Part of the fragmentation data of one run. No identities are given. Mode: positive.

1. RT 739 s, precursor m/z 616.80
top:
251.30, 291.37
high:
349.47
mid:
89.15, 121.22, 133.22, 173.54, 252.30, 263.31, 292.37, 350.47, 553.82, 585.88, 599.75, 600.76, 616.96
low:
109.21, 259.39

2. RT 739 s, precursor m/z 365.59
top:
365.59
high:
365.63
mid:
81.15, 89.15, 95.18, 121.22, 173.55, 315.54, 333.57
low:
69.14, 93.16, 109.21, 119.20, 137.23, 305.55, 347.60

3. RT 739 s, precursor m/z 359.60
top:
203.33, 265.48, 279.47, 311.53
high:
81.15, 83.17, 95.18, 97.20, 121.22, 125.22, 135.25, 189.30, 215.39, 233.42, 261.44, 297.50

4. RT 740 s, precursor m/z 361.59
top:
129.15
high:
115.15, 165.25, 185.26, 189.30, 266.48
mid:
81.15, 83.17, 95.18, 119.20, 125.22, 137.23, 197.31, 203.33, 280.48, 298.51, 312.53, 313.51

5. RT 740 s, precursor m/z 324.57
top:
138.26, 324.57
high:
121.22, 173.54
mid:
69.14, 81.15, 93.16, 95.18, 107.19, 109.21, 123.24, 126.22, 149.28, 186.33, 275.47, 293.50

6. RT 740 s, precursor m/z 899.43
top:
173.54, 313.58, 539.93, 540.93
high:
245.38, 301.46, 314.59
mid:
121.22, 133.22, 175.27, 177.29, 227.35, 247.45, 291.52, 302.47, 882.46, 883.46, 899.50

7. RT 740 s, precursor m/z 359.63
top:
189.30, 265.48, 279.47, 297.50, 311.53
high:
81.15, 83.17, 95.18, 97.20, 109.21, 111.19, 125.22, 203.33, 233.42, 251.45, 261.44

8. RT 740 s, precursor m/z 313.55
top:
263.46
mid:
95.18, 217.41, 235.44, 245.43, 264.47, 281.49
low:
69.14, 81.15, 109.21, 121.22, 147.26, 151.26, 165.29, 227.40, 299.52

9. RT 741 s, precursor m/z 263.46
top:
263.46
high:
81.15, 95.18, 235.44
mid:
67.12, 93.16, 107.19, 109.21, 121.22, 137.23, 147.26, 151.26, 165.29, 217.41, 222.41, 245.43

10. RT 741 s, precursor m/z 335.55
top:
335.55
mid:
69.14, 81.15, 95.18, 107.19, 109.21, 121.22, 123.24, 135.25, 149.24, 173.55, 275.47, 303.50, 317.53, 317.56, 335.59

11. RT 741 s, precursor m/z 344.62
top:
277.49, 295.52, 312.48
high:
69.14, 81.15, 83.17, 95.18, 109.21, 121.22, 125.22, 189.30, 267.50, 270.42, 295.46, 313.49, 344.53
mid:
115.15

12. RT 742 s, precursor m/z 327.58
top:
277.49
high:
95.18, 109.21, 295.52, 327.52
mid:
69.14, 81.15, 83.17, 121.22, 123.24, 133.23, 135.25, 249.47, 259.46, 278.50, 309.55, 327.71

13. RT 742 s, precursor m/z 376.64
top:
129.15, 185.26
high:
259.41
mid:
117.17, 157.17, 186.27, 189.30, 275.47, 307.53
low:
71.16, 83.17, 95.18, 111.19, 121.22, 133.23, 175.27, 195.37, 293.50

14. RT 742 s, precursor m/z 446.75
top:
203.33
high:
97.20, 107.19, 125.22, 153.24, 185.30
mid:
81.15, 95.18, 109.21, 111.19, 115.15, 119.20, 121.22, 147.26, 157.28, 171.31, 173.54, 417.66

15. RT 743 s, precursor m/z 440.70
top:
163.24, 243.40
high:
105.14
mid:
125.22, 149.21, 164.24, 203.33, 244.40, 257.43
low:
81.15, 97.20, 107.19, 109.21, 135.21, 153.24, 185.30, 249.40

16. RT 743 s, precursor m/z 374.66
top:
109.21, 123.24, 187.32, 201.35, 279.51, 325.56, 374.75
high:
81.15, 83.17, 95.18, 133.23, 137.27, 215.38, 275.47, 293.50, 307.53, 357.62

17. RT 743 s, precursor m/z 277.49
top:
277.49
high:
67.12, 79.13, 81.15, 93.16, 95.18, 107.19, 121.22, 135.25, 137.20, 277.45
mid:
105.17, 109.21, 161.29, 173.54, 259.46

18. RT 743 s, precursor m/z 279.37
top:
279.37
high:
149.17, 219.27
mid:
57.13, 95.18, 121.22, 201.25, 279.47, 279.51
low:
67.12, 69.14, 81.15, 93.16, 107.19, 109.21, 123.24, 145.25, 247.41

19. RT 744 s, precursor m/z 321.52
top:
191.30, 289.47
high:
97.16, 163.24, 233.38, 261.44, 321.52
mid:
81.15, 107.19, 109.21, 123.17, 163.27, 177.30, 205.33, 207.31, 290.47, 321.56

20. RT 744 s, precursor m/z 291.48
top:
235.40, 263.46, 291.48, 291.52
high:
81.15, 93.16, 95.18, 121.22, 173.54
mid:
57.13, 107.19, 109.21, 119.20, 123.17, 133.23, 147.26, 217.41, 251.30

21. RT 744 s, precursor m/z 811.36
top:
89.15, 133.22, 811.36
high:
87.13, 147.23, 177.29, 247.45, 291.52, 794.32, 795.32
mid:
89.15, 121.18, 146.85, 163.27, 165.25, 173.54, 291.50, 335.59

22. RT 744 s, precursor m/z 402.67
top:
120.17, 402.67
high:
81.15, 85.19, 95.18, 109.21, 113.21, 125.22, 173.54, 251.45, 307.57, 317.56, 335.59, 339.63, 342.58
mid:
121.22, 335.55

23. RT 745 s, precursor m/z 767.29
top:
133.22, 750.25, 767.29
high:
89.15, 173.55, 177.29, 247.45, 291.52, 751.25
mid:
85.19, 87.13, 131.20, 147.23, 165.25, 173.54, 273.49, 292.52, 335.59

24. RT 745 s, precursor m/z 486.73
top:
486.73
high:
95.18, 486.77
mid:
69.14, 81.15, 107.19, 109.21, 111.19, 119.20, 121.22, 123.24, 133.23, 135.25, 151.26, 387.64, 419.70, 437.72, 486.81

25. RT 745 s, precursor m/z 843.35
top:
227.35, 245.38, 313.58, 483.85, 484.85
high:
173.54, 189.30, 246.39, 314.59
mid:
97.20, 125.22, 171.27, 228.36
low:
95.18, 109.21, 276.83, 315.63, 519.55

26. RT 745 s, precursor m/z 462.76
top:
133.23, 137.23, 151.23, 151.26, 165.25, 179.28, 183.28, 193.31, 203.33, 211.34, 215.34, 225.37, 229.37, 243.40, 413.64, 462.78
high:
109.21, 462.75

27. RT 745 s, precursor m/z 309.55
top:
277.45, 277.49
high:
59.11, 69.14, 71.16, 81.15, 93.16, 95.18, 107.19, 109.21, 121.22, 133.23, 135.25, 147.26, 193.31, 309.55
mid:
115.15, 123.17

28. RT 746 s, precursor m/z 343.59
top:
279.47, 297.50
high:
209.40, 261.44, 295.52
mid:
81.15, 95.18, 97.16, 109.21, 113.17, 121.22, 125.18, 251.45, 277.49, 280.48, 298.51

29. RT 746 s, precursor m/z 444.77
top:
120.18, 159.23, 317.56, 363.61, 395.67, 427.74
high:
81.15, 95.18, 107.19, 109.21, 119.20, 121.22, 123.24, 133.23, 345.58, 349.62, 359.61, 377.64

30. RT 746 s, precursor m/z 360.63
top:
279.47, 297.50
high:
209.40, 311.53
mid:
95.18, 251.45, 261.44, 280.48, 283.51, 298.51, 312.53
low:
81.15, 113.17, 121.22, 129.15, 215.39, 233.42

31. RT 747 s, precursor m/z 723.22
top:
89.15, 133.22, 291.52, 723.22
high:
87.13, 177.29, 247.45, 706.18, 707.18
mid:
85.19, 121.19, 131.20, 147.23, 149.24, 163.27, 165.26, 175.27, 292.53

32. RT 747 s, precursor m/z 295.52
top:
263.46, 295.52
high:
235.44, 277.49
mid:
57.13, 67.12, 69.14, 81.15, 95.18, 109.21, 135.25, 137.23, 151.26, 173.54, 217.41, 295.46

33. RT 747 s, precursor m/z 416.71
top:
317.53, 349.58
high:
81.15, 95.18, 109.21, 121.22, 127.20, 141.23, 155.22, 201.31, 289.50, 307.53, 321.56, 339.59, 367.61, 385.64
mid:
137.18, 416.66

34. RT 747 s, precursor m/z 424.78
top:
239.39
high:
89.15, 133.22
mid:
177.29, 195.32, 240.39, 407.74
low:
69.14, 71.16, 85.19, 107.19, 109.21, 151.25, 407.70

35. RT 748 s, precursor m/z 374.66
top:
111.15, 115.19, 129.18, 129.22, 143.21, 161.24
high:
69.14, 83.17, 95.18, 101.16, 143.25, 147.26, 149.28, 193.31, 225.37, 235.40

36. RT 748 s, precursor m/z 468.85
top:
89.15, 283.46
high:
133.22
mid:
173.54, 177.29, 239.39, 284.46, 451.81, 468.78, 468.85
low:
69.14, 71.16, 90.15, 95.18, 107.19, 109.21, 134.22, 195.32

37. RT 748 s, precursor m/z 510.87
top:
313.58
high:
239.47, 314.59, 331.61
mid:
71.16, 81.15, 83.17, 85.19, 95.18, 109.21, 123.24, 332.62
low:
97.20, 137.27, 240.48, 298.57

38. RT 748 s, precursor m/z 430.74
top:
331.55, 349.58, 363.61
high:
303.53, 321.56, 381.64
mid:
81.15, 95.18, 109.21, 121.22, 285.50, 332.56, 335.59, 350.59, 364.62, 395.67, 413.70, 430.75

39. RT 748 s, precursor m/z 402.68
top:
141.23, 303.50, 335.55
high:
81.15, 83.17, 95.18, 109.21, 120.17, 121.22, 275.47, 307.53, 307.57, 317.56, 335.59, 353.58, 371.61, 402.67

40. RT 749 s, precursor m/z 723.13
top:
89.15, 133.22, 723.22
high:
87.13, 173.55, 247.45, 291.52, 706.18, 707.18
mid:
85.19, 121.19, 131.20, 147.23, 165.26, 173.54, 177.29, 273.49, 335.59

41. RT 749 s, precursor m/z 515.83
top:
515.83
mid:
81.15, 95.18, 107.19, 109.21, 121.22, 133.23, 173.54, 294.35, 498.75, 515.77
low:
123.20, 123.24, 125.22, 147.26, 277.49, 449.74, 499.80

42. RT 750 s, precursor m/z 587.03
top:
89.15, 133.22, 173.55
high:
119.20, 177.29, 569.99, 586.88, 587.04
mid:
85.19, 95.18, 107.19, 109.21, 123.20, 135.21, 173.54, 371.60, 415.67, 570.99

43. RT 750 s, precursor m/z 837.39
top:
313.58, 314.59
high:
337.61, 338.61, 577.08
mid:
95.18, 109.21, 173.54, 246.47, 263.50, 264.50, 315.59, 339.61, 540.83, 564.85, 576.07, 578.08, 642.28

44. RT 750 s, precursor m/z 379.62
top:
89.15, 195.32, 196.32
high:
133.22, 317.53
mid:
81.15, 90.15, 95.18, 109.21, 133.23, 134.22, 147.26, 173.54, 275.47, 297.49, 349.58, 364.68

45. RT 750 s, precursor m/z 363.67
top:
89.15, 133.22, 195.32
high:
151.25, 363.58, 363.61
mid:
71.16, 81.15, 95.18, 107.19, 109.21, 121.22, 173.54, 271.44, 331.52, 331.55

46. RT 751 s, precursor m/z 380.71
top:
195.32
high:
89.15, 133.22, 380.63
mid:
151.25, 177.29, 196.32
low:
71.16, 85.19, 107.18, 130.22, 363.67, 380.66

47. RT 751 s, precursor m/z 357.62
top:
81.15, 95.18, 279.51
high:
67.12, 109.21, 121.22, 123.24, 135.25, 147.26, 229.42, 247.45, 275.47, 280.51, 293.50
mid:
133.23, 309.55

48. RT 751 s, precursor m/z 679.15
top:
89.15, 133.22, 227.35, 245.38, 311.57, 481.83
high:
247.45, 291.52, 312.57, 482.83, 662.11, 663.11, 679.15
mid:
125.22, 171.27, 177.29, 189.30, 246.39

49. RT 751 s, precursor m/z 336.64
top:
151.25
high:
89.15
mid:
71.16, 85.19, 95.18, 109.21, 121.22, 130.22, 133.22, 277.49, 304.53, 305.51, 319.58, 319.60
low:
173.54, 287.49

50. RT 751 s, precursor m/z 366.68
top:
89.15, 195.32
high:
133.22, 349.64, 366.60
mid:
71.16, 81.15, 85.19, 95.18, 109.21, 151.25, 173.54, 177.29, 196.32, 317.53, 335.55, 366.77

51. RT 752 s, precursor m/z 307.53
top:
137.20, 277.45, 277.49
high:
59.11, 81.15, 95.18, 107.19, 109.21, 121.22, 179.28, 193.31, 249.43
mid:
69.14, 83.17, 115.15, 123.17, 135.25, 147.26

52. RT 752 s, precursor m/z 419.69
top:
171.31, 185.30, 215.34
high:
95.18, 157.28, 229.37
mid:
81.15, 107.19, 109.21, 119.20, 121.22, 125.22, 133.23, 149.17, 173.54, 371.59, 385.62, 389.66

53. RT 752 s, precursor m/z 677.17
top:
284.58, 460.78, 677.17
high:
461.79
mid:
81.15, 95.18, 141.16, 158.20, 254.54, 266.55, 285.58, 326.63, 367.67, 442.76, 482.94, 483.94, 500.96, 501.97

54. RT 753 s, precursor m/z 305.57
top:
89.15, 305.56
high:
71.16, 151.25, 273.46
mid:
59.11, 81.15, 85.19, 91.14, 107.19, 112.19, 119.20, 131.22, 145.25, 147.23, 305.51

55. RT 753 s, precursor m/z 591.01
top:
89.15, 133.22, 291.52, 573.97, 591.01
high:
121.18, 165.25, 177.29, 247.45, 447.70, 574.97
mid:
85.19, 87.13, 147.23, 173.54, 209.32, 292.53, 335.59

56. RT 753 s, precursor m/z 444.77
top:
317.56, 345.58, 363.61, 395.67
high:
364.62, 377.64
mid:
81.15, 95.18, 109.21, 121.22, 327.56, 335.59, 346.59, 349.62, 378.65, 396.68, 409.70, 427.73

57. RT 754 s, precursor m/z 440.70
top:
107.19, 131.22, 173.30, 201.33
high:
79.13, 81.15, 93.16, 95.18, 105.17, 113.17, 117.19, 119.20, 121.22, 133.23, 159.22, 233.39, 440.72
mid:
93.13

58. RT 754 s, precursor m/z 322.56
top:
71.16, 164.27, 192.33, 290.50, 322.56
high:
89.15, 99.18, 125.22, 151.25, 203.33
mid:
97.20, 107.19, 135.21, 224.39, 262.48, 291.50

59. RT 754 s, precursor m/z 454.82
top:
89.15, 133.22, 437.78
high:
283.46, 438.79
mid:
71.16, 85.19, 95.18, 97.20, 109.21, 163.24, 173.54, 177.29, 239.39, 243.47, 257.43, 287.54, 454.83

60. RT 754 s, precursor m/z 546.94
top:
89.15, 133.22, 291.52, 529.90, 530.90
high:
121.18, 165.25, 177.29, 247.45, 403.63, 546.94
mid:
85.19, 87.13, 203.33, 209.32, 292.52, 335.59, 404.64

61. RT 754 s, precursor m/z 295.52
top:
277.49, 295.52
high:
57.13, 81.15, 95.18, 101.16, 129.18, 179.32, 235.40, 263.42, 263.46
mid:
109.21, 133.23, 147.26, 173.54, 173.55

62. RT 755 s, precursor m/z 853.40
top:
313.58, 592.09, 593.09
high:
183.32, 353.62
mid:
169.33, 173.54, 173.55, 184.32, 251.49, 279.51, 314.59, 354.62
low:
95.18, 109.21, 252.49, 297.54, 539.82

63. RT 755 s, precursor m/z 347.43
top:
347.43
high:
347.56
mid:
69.14, 95.18, 315.51, 329.57, 347.60
low:
81.15, 83.17, 107.19, 119.20, 121.22, 147.26, 173.54, 251.39, 287.49, 329.54, 332.39

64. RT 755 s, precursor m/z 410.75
top:
89.15, 133.22, 393.71
high:
71.16, 85.19, 239.39, 394.72
mid:
109.21, 130.22, 151.25, 177.29, 195.32, 243.47
low:
73.14, 95.18, 97.20, 240.39, 287.54

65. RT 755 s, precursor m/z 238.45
top:
138.26, 238.45
high:
121.22
mid:
93.16, 100.21
low:
69.14, 82.15, 95.18, 97.20, 105.17, 111.23, 173.54

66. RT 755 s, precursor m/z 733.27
top:
89.15, 133.22, 547.88
high:
177.29, 733.28
mid:
87.13, 221.36, 548.88
low:
90.15, 130.22, 131.20, 134.22, 175.27, 178.29, 265.43, 309.50, 459.74, 503.81

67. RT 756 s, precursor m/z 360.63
top:
297.50
high:
279.47, 311.53
mid:
95.18, 111.15, 121.22, 223.43, 251.45, 261.44, 298.51, 312.53
low:
81.15, 109.21, 205.40, 233.42, 280.48

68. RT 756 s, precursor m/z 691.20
top:
284.58, 474.81, 691.20
high:
285.58
mid:
85.11, 95.18, 113.14, 155.19, 172.23, 173.22, 254.54, 266.55, 326.63, 438.76, 456.78, 475.82, 496.93, 500.96

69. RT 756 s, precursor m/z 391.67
top:
69.14, 97.20, 125.22, 203.33, 204.33, 217.36, 218.36, 257.43, 327.61, 360.60, 391.67
high:
81.15, 83.17, 95.18, 139.25, 149.17, 245.47, 263.50

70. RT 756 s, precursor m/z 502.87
top:
89.15, 133.22, 359.56, 485.83
high:
71.16, 121.18, 165.25, 177.29, 247.45, 291.52, 486.83, 502.87
mid:
85.19, 95.18, 147.23, 209.32, 292.53, 360.57

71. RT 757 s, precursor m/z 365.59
top:
89.15, 349.64, 365.59
high:
133.22, 195.32
mid:
71.16, 85.19, 95.18, 109.21, 151.25, 177.29, 333.57, 347.60, 365.63
low:
81.15, 123.24

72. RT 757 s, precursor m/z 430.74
top:
331.56, 349.58
high:
303.53, 321.56, 363.61, 399.67
mid:
81.15, 95.18, 109.21, 147.26, 161.29, 229.37, 243.40, 332.56, 350.59, 381.64, 395.67, 413.70

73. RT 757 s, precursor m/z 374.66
top:
279.51
high:
81.15, 95.18, 229.42, 247.45, 275.47, 293.50, 311.53, 325.56
mid:
67.12, 109.21, 123.24, 135.25, 165.29, 249.47, 280.51

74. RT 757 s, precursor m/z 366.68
top:
89.15, 195.32, 349.64
high:
71.16, 133.22
mid:
83.17, 85.19, 107.18, 151.25, 177.29, 350.65, 366.60, 366.70
low:
69.14, 109.21, 196.32, 317.53

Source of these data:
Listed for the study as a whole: Synechococcus, environmental samples
Instrument: Orbitrap ID-X
Extract: PPL solid-phase extraction
Method: Orbitrap ID-X, positive mode, MS2
Project: DOM Interlab-LCMS 2021 - lab13
Tags: DOM, Interlab study
Repository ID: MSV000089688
